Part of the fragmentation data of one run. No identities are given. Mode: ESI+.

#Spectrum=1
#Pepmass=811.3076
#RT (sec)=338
100.951   10
129.106   12
164.920   10
191.034   11
210.119   11
356.967   10
409.161   10
425.136   100
425.194   11
426.137   23
427.137   20
428.145   14
445.124   11
497.052   11
497.854   11
599.128   10
646.132   11
687.058   12

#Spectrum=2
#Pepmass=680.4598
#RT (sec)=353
99.988   24
184.165   26
218.959   28
221.963   21
242.187   31
320.910   25
328.115   24
329.120   23
436.228   24
436.993   21
488.948   24
516.034   21
597.981   24
622.023   37
623.028   19
625.095   24
651.962   23
680.463   100

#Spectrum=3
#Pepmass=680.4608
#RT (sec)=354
105.070   19
106.018   18
136.923   20
140.069   22
162.996   19
245.069   24
275.191   24
295.072   20
305.714   20
466.246   22
503.124   22
565.014   21
577.108   19
587.016   20
599.089   21
622.027   22
647.553   20
680.466   100

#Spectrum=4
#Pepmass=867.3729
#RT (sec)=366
169.014   3
243.138   3
333.771   3
337.244   3
359.303   3
359.971   3
372.114   4
437.194   11
453.167   100
453.245   3
454.168   48
455.169   16
456.171   4
456.215   3
554.550   3
572.310   3
573.152   3
691.165   3

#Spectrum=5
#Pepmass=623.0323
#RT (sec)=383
185.947   7
267.940   9
289.941   12
329.960   8
331.954   13
351.958   9
353.954   11
393.968   23
413.976   17
415.969   12
455.986   27
457.976   12
475.997   24
477.990   49
540.006   86
541.005   27
558.015   31
623.032   100

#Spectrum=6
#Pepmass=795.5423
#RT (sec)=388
117.096   11
171.031   14
175.134   11
176.098   12
184.076   20
230.031   16
247.028   16
282.270   14
306.884   10
399.984   14
412.141   16
443.022   13
535.316   11
621.318   13
630.269   11
689.044   13
731.991   11
795.539   100

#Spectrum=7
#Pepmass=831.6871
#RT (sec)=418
98.987   10
125.005   13
184.073   100
256.958   10
308.282   11
308.760   13
339.153   13
363.976   11
513.797   12
546.332   16
596.825   13
599.153   9
644.022   13
645.441   12
647.629   11
656.823   11
689.655   12
706.324   9

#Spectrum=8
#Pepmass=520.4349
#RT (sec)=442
95.083   14
96.898   15
104.105   14
124.109   17
125.001   14
136.930   14
184.074   100
237.208   13
242.286   91
243.288   42
244.230   13
295.014   13
297.065   14
301.143   22
303.141   13
310.257   15
324.370   13
347.228   13

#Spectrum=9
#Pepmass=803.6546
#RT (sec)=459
137.134   14
179.065   10
184.073   100
185.070   9
350.849   10
368.224   9
378.301   13
457.294   11
491.365   11
512.324   12
574.518   11
588.255   9
623.302   10
624.598   11
635.410   10
661.618   21
678.389   9
689.006   9

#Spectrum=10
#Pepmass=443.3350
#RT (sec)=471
93.074   9
102.090   10
125.132   9
143.997   7
145.065   8
164.938   11
182.099   11
207.099   7
209.149   8
283.264   24
305.214   7
321.252   10
324.359   8
340.321   14
341.338   8
400.215   8
440.410   19
443.334   100

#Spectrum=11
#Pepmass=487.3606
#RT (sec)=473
96.960   8
164.917   7
168.975   6
173.072   9
178.069   14
180.091   13
184.071   10
256.821   5
271.982   8
295.220   10
305.162   7
312.790   8
335.050   9
375.165   7
485.132   8
485.311   6
485.403   6
487.361   100

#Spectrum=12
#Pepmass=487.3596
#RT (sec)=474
98.099   8
107.087   8
123.108   10
164.930   7
173.067   8
225.018   9
226.868   10
235.188   7
241.032   9
251.235   8
284.187   12
325.237   7
343.225   9
390.783   8
421.259   7
426.481   9
455.205   8
487.359   100

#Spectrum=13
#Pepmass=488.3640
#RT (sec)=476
164.930   79
221.117   86
221.152   86
233.223   37
272.163   54
317.898   73
319.800   52
334.687   65
353.210   73
358.223   55
358.287   42
371.163   82
373.150   100
410.247   32
420.415   37
428.215   76
444.320   34
468.396   63

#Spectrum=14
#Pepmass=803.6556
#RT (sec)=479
152.104   7
184.074   100
185.076   14
204.086   10
269.010   7
279.235   7
345.892   8
356.438   7
427.298   8
437.180   8
509.332   7
529.235   7
605.566   8
660.603   10
661.604   22
662.621   14
679.093   7
687.610   8

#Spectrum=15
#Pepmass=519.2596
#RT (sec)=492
123.141   8
130.086   8
138.058   10
147.117   12
209.187   8
212.958   8
218.991   10
252.042   8
277.001   8
280.140   8
307.112   10
345.231   8
363.173   12
404.313   9
419.230   8
425.398   9
442.257   9
519.261   100

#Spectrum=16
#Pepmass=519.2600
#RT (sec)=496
138.128   6
171.080   8
216.115   9
251.049   15
251.138   6
273.088   7
283.269   5
292.072   7
307.110   12
307.800   6
308.115   10
349.306   6
363.170   14
364.179   6
419.222   6
506.501   6
511.371   7
519.262   100

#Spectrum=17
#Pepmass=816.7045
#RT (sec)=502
86.098   8
94.978   6
120.969   6
125.003   15
177.115   5
184.074   100
185.077   15
188.092   7
196.862   5
240.116   6
328.951   5
339.288   5
369.350   5
440.198   6
483.225   5
633.580   7
675.632   10
813.360   7

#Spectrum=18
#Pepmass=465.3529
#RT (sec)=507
85.102   11
86.095   10
102.090   13
123.118   12
166.986   10
183.099   11
198.917   10
199.060   9
208.064   11
268.000   12
308.376   11
311.295   44
313.268   9
328.324   17
338.099   11
368.352   100
463.288   10
465.353   34

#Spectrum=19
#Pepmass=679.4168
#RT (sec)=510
96.090   12
111.117   9
184.073   35
185.996   10
188.941   8
196.870   11
226.045   8
264.267   15
266.269   9
349.261   13
353.260   13
353.286   9
381.358   8
434.187   8
546.309   8
607.396   12
656.385   12
679.416   100

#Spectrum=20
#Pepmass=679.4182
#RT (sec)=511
184.073   36
185.077   10
191.103   7
234.177   7
268.118   9
292.302   7
296.249   8
303.217   7
325.212   8
347.217   7
351.232   8
353.266   15
518.488   9
533.782   7
547.346   7
551.324   10
677.411   7
679.418   100

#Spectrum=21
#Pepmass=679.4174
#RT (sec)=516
166.058   10
168.934   12
184.073   100
185.078   10
186.078   10
223.099   11
264.270   9
290.871   12
305.079   12
495.263   12
536.498   9
537.503   10
551.318   10
562.527   12
562.692   11
607.385   16
631.407   12
679.426   17

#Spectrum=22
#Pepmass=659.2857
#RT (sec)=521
135.077   10
176.090   9
210.186   9
228.127   9
312.298   7
335.247   7
344.072   9
393.089   7
424.312   8
433.373   8
465.222   8
498.973   7
509.480   7
540.346   7
582.251   7
583.245   8
657.170   7
659.290   100

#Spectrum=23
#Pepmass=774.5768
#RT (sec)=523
177.110   13
184.073   100
185.080   13
219.177   12
264.268   27
265.270   10
282.273   10
321.210   10
341.364   10
353.300   9
413.013   15
443.248   11
574.554   14
575.550   16
659.276   13
675.586   10
729.396   10
774.584   30

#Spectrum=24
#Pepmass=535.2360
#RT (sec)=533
77.038   16
109.104   13
111.083   13
132.100   13
155.008   14
161.005   13
251.087   13
282.276   21
299.305   15
349.347   13
365.179   14
366.375   28
397.366   100
398.367   29
532.414   13
533.387   15
533.419   15
535.243   24

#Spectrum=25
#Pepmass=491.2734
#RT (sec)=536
119.049   11
190.121   11
197.155   12
224.122   12
233.035   10
262.974   13
267.023   90
267.064   12
268.030   23
270.032   10
283.258   16
323.086   64
323.136   12
324.084   27
325.089   14
379.146   53
380.155   14
489.307   100

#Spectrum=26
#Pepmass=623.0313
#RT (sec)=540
167.943   9
184.073   14
290.929   20
292.939   8
331.953   16
349.966   9
393.973   31
413.976   16
415.970   17
455.986   11
475.994   13
477.993   43
493.999   9
495.997   9
540.007   96
541.010   13
558.014   30
623.031   100

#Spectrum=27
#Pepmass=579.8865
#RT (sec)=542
87.046   91
104.110   54
175.168   55
184.072   66
200.115   46
203.133   42
211.245   44
223.087   44
233.177   46
264.268   72
282.270   44
319.216   42
329.157   44
368.350   100
369.348   82
410.362   57
427.266   48
553.423   42

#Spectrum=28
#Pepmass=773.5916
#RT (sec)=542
115.036   9
170.164   10
183.205   16
184.075   100
220.169   13
234.180   8
245.222   9
264.266   13
265.257   9
308.292   10
381.304   10
450.299   9
493.367   11
510.338   9
617.502   9
617.603   8
758.576   10
773.583   43

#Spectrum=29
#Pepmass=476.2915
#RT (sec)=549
123.126   12
147.117   9
165.086   11
184.074   12
188.876   12
257.245   10
291.079   42
292.077   9
347.143   45
348.140   27
349.138   12
353.259   10
362.181   17
403.020   11
403.201   100
403.261   11
404.252   10
427.291   9

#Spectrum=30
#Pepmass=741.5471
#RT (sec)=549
86.097   10
120.969   13
186.072   9
209.083   10
294.278   9
306.285   9
339.300   9
381.297   100
382.298   32
385.236   14
438.120   9
558.483   47
559.493   13
599.511   14
600.500   12
682.467   34
683.483   13
741.554   16

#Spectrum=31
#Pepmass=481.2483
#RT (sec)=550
121.066   11
151.113   13
156.067   11
159.078   11
200.127   10
215.058   14
225.126   11
227.137   11
228.238   10
235.048   10
239.156   11
259.165   12
276.084   12
293.099   13
309.166   10
348.159   14
425.189   15
481.248   100

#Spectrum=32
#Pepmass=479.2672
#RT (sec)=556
181.090   10
184.951   10
215.140   7
225.132   9
255.958   8
271.173   7
275.089   9
295.121   7
326.167   11
330.796   9
346.163   8
365.134   11
392.305   7
439.319   7
441.334   10
476.306   8
477.379   7
479.267   100

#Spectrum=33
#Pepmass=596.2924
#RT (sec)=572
86.095   6
133.084   8
155.010   5
157.121   6
184.886   6
251.983   7
310.308   22
311.314   16
318.249   6
327.333   7
391.119   6
396.382   5
411.378   9
441.210   6
497.276   7
563.173   6
594.569   6
596.292   100

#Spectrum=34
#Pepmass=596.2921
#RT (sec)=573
99.084   7
109.098   8
135.114   7
195.009   6
221.135   7
283.283   7
310.311   33
311.314   12
312.304   21
327.336   16
361.209   8
441.232   7
497.275   13
537.315   12
538.421   7
594.342   7
594.585   8
596.294   100

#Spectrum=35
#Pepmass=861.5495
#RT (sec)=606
166.130   11
249.110   10
415.173   58
471.235   67
473.248   16
527.297   100
528.303   27
563.229   16
581.240   22
582.240   13
619.281   12
620.293   11
637.299   24
638.298   18
675.351   16
727.475   11
731.400   16
732.399   14

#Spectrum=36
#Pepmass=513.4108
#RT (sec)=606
118.083   9
124.038   10
186.957   10
199.144   9
208.211   9
254.265   9
256.261   22
283.169   9
283.257   15
383.274   12
399.039   13
405.978   8
457.286   9
469.787   9
510.486   9
511.392   9
511.421   10
513.411   100

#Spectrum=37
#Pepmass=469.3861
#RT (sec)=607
81.068   7
85.102   8
117.068   6
147.119   7
165.091   6
165.125   6
167.143   6
196.157   8
212.138   7
239.061   7
269.027   6
270.239   9
271.249   8
386.339   7
425.279   6
430.972   6
467.291   6
469.386   100

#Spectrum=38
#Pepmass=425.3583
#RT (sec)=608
87.046   15
95.087   14
118.953   16
119.979   18
125.003   12
131.081   15
141.000   16
141.090   17
152.111   15
159.116   12
223.164   18
267.139   17
282.280   14
297.242   17
312.175   12
324.323   17
335.313   15
425.359   100

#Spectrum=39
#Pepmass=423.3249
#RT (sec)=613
111.115   7
113.062   6
138.094   9
143.090   7
155.013   8
156.100   17
165.160   7
179.044   7
189.165   6
200.085   7
207.176   6
298.041   7
344.655   7
352.225   9
353.203   7
369.186   8
407.291   14
423.325   100

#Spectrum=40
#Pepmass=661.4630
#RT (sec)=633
123.093   15
171.976   12
183.061   16
239.233   13
264.271   18
271.137   12
278.283   12
405.218   12
419.217   12
467.376   12
489.344   30
490.356   13
552.326   13
559.857   12
607.198   13
607.384   13
659.449   12
661.460   100

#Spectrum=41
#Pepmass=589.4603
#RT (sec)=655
97.117   15
115.074   13
117.089   16
166.084   13
245.026   14
310.309   17
311.301   13
327.336   13
336.358   15
410.267   14
461.328   14
472.354   13
475.270   15
545.360   13
547.388   13
574.952   13
587.548   100
587.615   22

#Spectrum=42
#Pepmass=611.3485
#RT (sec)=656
112.085   13
203.122   17
291.237   12
312.242   14
313.181   100
314.184   33
315.180   19
404.977   13
432.239   12
503.486   12
551.325   13
553.389   72
554.392   28
555.396   16
588.882   12
596.611   12
608.316   15
609.340   30

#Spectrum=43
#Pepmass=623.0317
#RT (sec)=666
290.926   12
331.957   13
351.959   20
394.979   12
411.988   12
413.984   20
415.978   15
457.990   15
475.996   12
477.988   20
478.993   11
494.006   15
540.011   94
541.011   17
558.020   30
619.355   12
621.380   17
623.033   100

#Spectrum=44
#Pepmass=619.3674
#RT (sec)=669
252.267   18
269.304   18
328.184   18
331.950   20
354.961   18
393.973   24
413.983   27
437.371   18
455.994   19
457.978   24
475.991   18
477.988   58
498.982   20
540.005   100
558.012   46
602.016   19
617.578   19
619.361   24

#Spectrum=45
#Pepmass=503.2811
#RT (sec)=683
87.049   17
116.012   13
181.084   12
184.893   12
203.065   13
213.066   13
239.061   15
259.145   10
284.140   10
310.243   13
346.155   13
353.237   14
398.717   17
431.385   12
457.282   40
457.341   10
501.375   17
503.284   100

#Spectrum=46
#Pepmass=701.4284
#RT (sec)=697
125.003   13
157.119   9
175.134   8
184.073   100
184.997   10
200.125   12
265.106   10
265.268   10
283.270   11
286.107   8
309.281   8
312.228   13
317.204   8
503.459   9
616.497   10
685.554   10
698.434   12
701.434   32

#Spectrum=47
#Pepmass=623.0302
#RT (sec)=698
79.070   12
125.991   13
205.124   12
289.940   24
290.921   13
352.938   15
393.967   43
413.982   15
415.969   17
447.179   12
455.986   21
475.997   25
477.984   30
540.008   65
558.015   12
619.375   15
621.361   13
623.030   100

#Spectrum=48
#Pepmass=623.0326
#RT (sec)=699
84.869   17
186.124   17
204.971   22
285.950   16
347.751   18
351.960   19
354.025   17
393.969   40
415.968   21
455.983   39
457.993   18
475.995   32
477.987   37
540.003   100
558.011   16
619.366   25
620.355   20
623.035   100

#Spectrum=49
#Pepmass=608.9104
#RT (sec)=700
115.123   73
165.163   90
200.119   100
239.091   68
265.268   66
268.297   79
300.307   68
317.200   65
320.217   82
467.038   83
524.991   77
542.007   72
565.058   79
591.511   70
594.497   65
596.082   65
606.557   73
606.586   69

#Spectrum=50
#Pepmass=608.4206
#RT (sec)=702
96.919   3
133.087   3
153.130   4
164.076   3
185.146   3
190.947   2
251.144   3
264.271   3
268.297   3
297.286   2
299.357   3
309.253   3
310.306   6
341.206   3
566.008   2
600.230   3
606.575   2
608.420   100

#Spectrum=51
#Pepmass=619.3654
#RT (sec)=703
289.948   23
311.301   22
331.950   23
353.959   31
393.971   29
397.135   21
415.967   23
455.992   23
477.987   52
494.008   29
509.458   21
540.004   92
541.026   35
544.124   21
558.013   42
600.917   23
617.445   27
619.365   100

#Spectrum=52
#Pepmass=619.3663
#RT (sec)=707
186.010   22
191.037   18
216.132   17
254.924   28
292.935   23
406.322   19
411.992   21
455.979   18
476.001   26
477.986   23
537.863   20
540.004   67
558.015   18
558.141   18
573.351   22
616.572   25
617.578   19
619.364   100

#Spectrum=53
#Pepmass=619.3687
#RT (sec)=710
113.062   18
274.929   25
361.428   20
393.970   19
412.025   19
415.973   42
435.254   19
475.994   18
477.988   44
478.989   23
540.008   98
541.018   22
558.025   35
558.114   19
573.359   19
617.522   19
617.596   26
619.364   100

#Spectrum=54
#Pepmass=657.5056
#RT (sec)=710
95.091   18
107.087   19
234.165   13
239.836   12
251.062   14
281.262   11
282.070   12
320.231   13
327.216   12
422.309   14
485.483   13
504.490   13
528.994   13
543.220   12
595.956   12
607.552   19
655.488   13
657.499   100

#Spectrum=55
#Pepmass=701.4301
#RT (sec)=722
98.987   13
131.035   15
184.074   100
184.889   13
213.141   15
233.135   10
234.141   11
288.935   12
315.192   12
371.240   11
541.048   11
577.497   11
580.164   11
605.545   20
624.424   10
698.453   20
698.500   15
698.929   11

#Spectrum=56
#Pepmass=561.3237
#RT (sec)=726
230.125   12
235.130   12
305.246   14
308.338   12
353.005   14
409.044   18
417.258   12
456.211   12
475.283   12
488.114   12
507.324   14
514.946   12
515.318   36
558.438   15
559.382   80
559.518   27
559.564   12
561.324   100

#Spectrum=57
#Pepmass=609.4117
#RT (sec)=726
147.069   9
165.101   9
191.909   9
203.130   8
222.182   9
239.088   9
319.154   11
360.363   10
369.217   10
413.330   10
435.398   9
457.311   9
479.269   8
480.986   9
483.238   10
565.015   8
565.553   12
609.414   100

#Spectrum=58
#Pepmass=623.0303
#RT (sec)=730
166.171   25
247.928   24
310.011   25
331.957   33
360.948   24
413.973   23
415.968   26
416.012   23
435.983   23
475.985   93
477.993   39
540.001   69
541.014   37
558.012   45
559.020   24
619.367   36
620.369   35
623.031   100

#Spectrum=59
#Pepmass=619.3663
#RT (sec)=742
186.029   33
211.222   27
284.817   33
289.944   43
290.915   30
306.212   28
331.954   28
351.968   29
415.969   33
456.975   31
477.990   52
478.979   34
540.009   65
542.011   30
558.015   62
568.891   33
602.418   38
619.365   100

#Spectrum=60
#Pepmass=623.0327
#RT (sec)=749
125.990   41
226.948   25
245.228   21
329.954   36
393.968   31
413.974   20
455.996   24
475.996   26
478.038   21
540.010   77
540.142   21
558.010   39
560.500   27
576.516   23
620.363   26
620.496   22
621.370   25
623.031   100

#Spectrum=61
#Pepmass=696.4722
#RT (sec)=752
80.947   9
87.044   6
157.990   8
167.100   7
175.126   6
203.129   8
261.169   10
360.227   7
394.963   8
417.246   7
492.507   7
540.587   7
560.432   10
560.504   100
561.500   32
562.507   8
693.618   7
694.625   12

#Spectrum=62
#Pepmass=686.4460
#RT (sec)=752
131.113   14
133.089   12
177.115   13
233.166   11
242.197   12
247.112   11
394.296   11
453.206   11
478.309   11
560.501   100
560.583   19
561.503   28
563.523   11
579.370   11
640.456   11
642.400   13
683.547   22
684.541   11

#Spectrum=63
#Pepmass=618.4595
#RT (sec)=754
80.949   11
111.119   10
266.285   10
283.263   10
289.953   21
311.010   11
374.976   11
388.476   12
393.962   23
455.992   16
475.989   19
540.008   21
558.008   15
560.501   100
561.503   39
562.502   14
574.366   11
615.582   25

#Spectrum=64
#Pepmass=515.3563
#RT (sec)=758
211.031   18
232.974   18
256.248   20
283.266   16
284.301   11
288.968   16
318.795   16
401.011   14
404.977   14
426.801   13
453.785   12
454.777   15
469.312   13
473.244   15
512.513   16
513.411   21
513.490   14
515.353   100

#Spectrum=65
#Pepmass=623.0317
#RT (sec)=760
82.946   15
101.073   16
167.015   17
371.964   17
373.957   30
393.975   20
413.978   20
415.962   26
455.983   19
457.986   20
477.984   37
540.003   100
558.012   37
558.428   15
562.503   15
619.367   15
620.374   19
623.032   65

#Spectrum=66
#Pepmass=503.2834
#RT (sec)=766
125.024   13
183.069   9
243.197   9
263.074   8
264.281   14
395.046   8
399.224   12
415.227   7
447.847   10
456.440   9
456.725   14
457.283   34
459.282   10
486.482   9
500.511   15
501.313   10
501.367   10
503.281   100

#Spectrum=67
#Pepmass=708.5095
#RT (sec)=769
86.104   9
184.078   16
228.148   8
439.199   14
495.267   42
496.267   14
544.596   8
551.324   59
552.329   31
552.384   8
607.390   100
607.482   9
608.391   20
663.453   78
664.454   25
665.464   10
706.547   9
708.510   13

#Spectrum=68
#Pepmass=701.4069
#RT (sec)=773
139.036   14
184.075   100
184.120   8
250.140   7
259.158   14
261.178   7
371.918   11
473.270   8
495.250   8
517.299   8
526.833   9
663.478   19
675.446   12
698.453   8
698.558   7
698.963   13
699.467   25
701.406   30

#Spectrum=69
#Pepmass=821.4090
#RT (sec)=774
156.114   14
156.138   10
157.156   18
158.101   14
160.130   10
161.095   9
162.076   11
164.124   14
186.124   16
335.207   12
371.247   9
519.367   9
663.462   9
685.439   100
686.436   32
686.506   11
687.437   14
702.393   10

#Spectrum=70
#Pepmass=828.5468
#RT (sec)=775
49.988   10
124.090   11
124.941   9
133.904   8
148.093   9
163.095   9
165.114   32
166.098   100
167.102   11
167.123   11
170.112   10
170.153   12
177.123   10
325.890   10
592.486   10
663.442   10
685.434   12
701.394   10

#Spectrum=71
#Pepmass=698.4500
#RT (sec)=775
87.043   100
117.087   46
145.082   47
184.071   55
200.119   53
203.128   46
319.232   48
320.248   61
333.299   59
429.306   46
608.387   54
609.405   44
660.230   66
663.453   51
664.455   75
664.511   46
695.965   45
698.456   47

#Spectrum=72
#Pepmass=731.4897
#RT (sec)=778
86.932   4
95.085   4
157.126   3
182.049   4
185.116   4
203.130   4
469.244   3
537.398   4
552.340   5
591.485   3
617.512   5
685.436   15
686.439   100
687.442   83
687.585   4
688.443   20
692.425   4
728.459   3

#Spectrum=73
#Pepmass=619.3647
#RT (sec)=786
125.987   18
183.061   20
184.892   20
258.119   19
270.937   19
310.302   19
311.290   19
341.959   22
352.027   22
373.960   22
393.965   22
477.990   35
478.991   21
501.266   20
540.004   58
558.017   30
616.615   20
619.363   100

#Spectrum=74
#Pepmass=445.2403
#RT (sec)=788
186.886   15
216.925   10
271.186   10
297.108   14
341.196   14
342.187   10
359.190   15
387.164   11
398.939   14
399.224   10
399.269   10
400.231   10
400.394   9
401.233   10
442.119   12
442.447   12
443.127   10
445.241   100

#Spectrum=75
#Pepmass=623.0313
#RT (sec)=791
90.980   19
186.963   24
216.921   20
226.953   50
289.936   26
340.362   21
395.971   21
413.978   61
455.986   22
457.286   20
457.987   20
516.283   20
540.008   50
558.018   44
614.051   20
619.371   28
621.418   32
623.034   100

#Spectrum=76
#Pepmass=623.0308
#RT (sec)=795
63.053   11
290.933   11
310.936   11
334.934   14
351.964   17
355.958   11
375.985   11
411.988   10
415.970   14
455.988   14
457.992   13
476.991   17
477.995   23
533.285   11
540.003   63
558.017   22
619.366   13
623.029   100

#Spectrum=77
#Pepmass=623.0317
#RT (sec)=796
270.924   12
287.950   11
289.936   10
290.928   18
331.954   12
351.968   13
352.938   10
373.964   10
393.970   18
396.974   9
415.967   15
455.985   17
475.992   20
477.993   34
540.006   68
541.006   19
558.015   21
623.033   100

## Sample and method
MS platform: maXis
Study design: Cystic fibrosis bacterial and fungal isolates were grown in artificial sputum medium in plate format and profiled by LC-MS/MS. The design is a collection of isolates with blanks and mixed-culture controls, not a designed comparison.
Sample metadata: run type: blank
Title: CF Strains ASM Media
Repository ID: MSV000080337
